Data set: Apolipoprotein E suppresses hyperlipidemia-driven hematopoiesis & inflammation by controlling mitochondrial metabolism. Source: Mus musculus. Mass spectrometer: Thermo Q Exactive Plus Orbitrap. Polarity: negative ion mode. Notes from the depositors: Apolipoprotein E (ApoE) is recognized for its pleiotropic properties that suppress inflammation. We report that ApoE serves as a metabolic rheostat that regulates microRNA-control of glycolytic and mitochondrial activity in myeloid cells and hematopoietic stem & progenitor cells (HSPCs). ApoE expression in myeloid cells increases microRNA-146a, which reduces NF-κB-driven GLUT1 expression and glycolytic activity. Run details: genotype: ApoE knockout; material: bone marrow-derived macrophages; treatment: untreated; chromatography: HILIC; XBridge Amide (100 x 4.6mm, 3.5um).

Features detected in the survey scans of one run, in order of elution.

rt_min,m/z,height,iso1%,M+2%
8.00,110.025,1.2e5,-,-
8.00,119.039,7.6e4,-,-
8.02,256.059,9.5e5,11,28
8.02,144.067,7.8e5,-,-
8.02,158.939,6.0e5,-,-
8.02,138.988,3.8e5,-,-
8.02,170.833,3.2e5,-,-
8.02,234.976,2.5e5,-,-
8.02,168.836,2.2e5,-,-
8.02,141.011,1.8e5,-,-
8.02,172.830,1.6e5,-,-
8.02,171.832,1.4e5,-,-
8.02,271.041,1.4e5,-,-
8.02,126.056,1.3e5,-,-
8.02,119.030,9.6e4,-,-
8.02,213.880,9.5e4,-,-
8.02,224.033,9.2e4,-,-
8.02,219.008,6.5e4,-,-
8.02,188.101,5.7e4,-,-
8.02,261.813,5.5e4,-,-
8.05,255.822,1.0e6,-,-
8.05,257.819,9.6e5,-,-
8.05,258.075,9.2e5,-,-
8.05,279.004,7.1e5,-,-
8.05,96.970,7.0e5,-,-
8.05,83.025,5.4e5,-,-
8.05,259.816,3.3e5,-,-
8.05,151.061,3.3e5,-,-
8.05,260.072,3.0e5,-,-
8.05,236.953,2.7e5,-,-
8.05,275.036,2.7e5,-,-
8.05,163.061,2.5e5,-,-
8.05,299.866,2.4e5,-,-
8.05,98.967,2.2e5,-,-
8.05,203.023,2.0e5,-,-
8.05,145.014,1.8e5,-,-
8.05,281.001,1.4e5,-,-
8.05,190.970,1.4e5,-,-
8.05,159.939,1.1e5,-,-
8.05,137.991,1.1e5,-,-
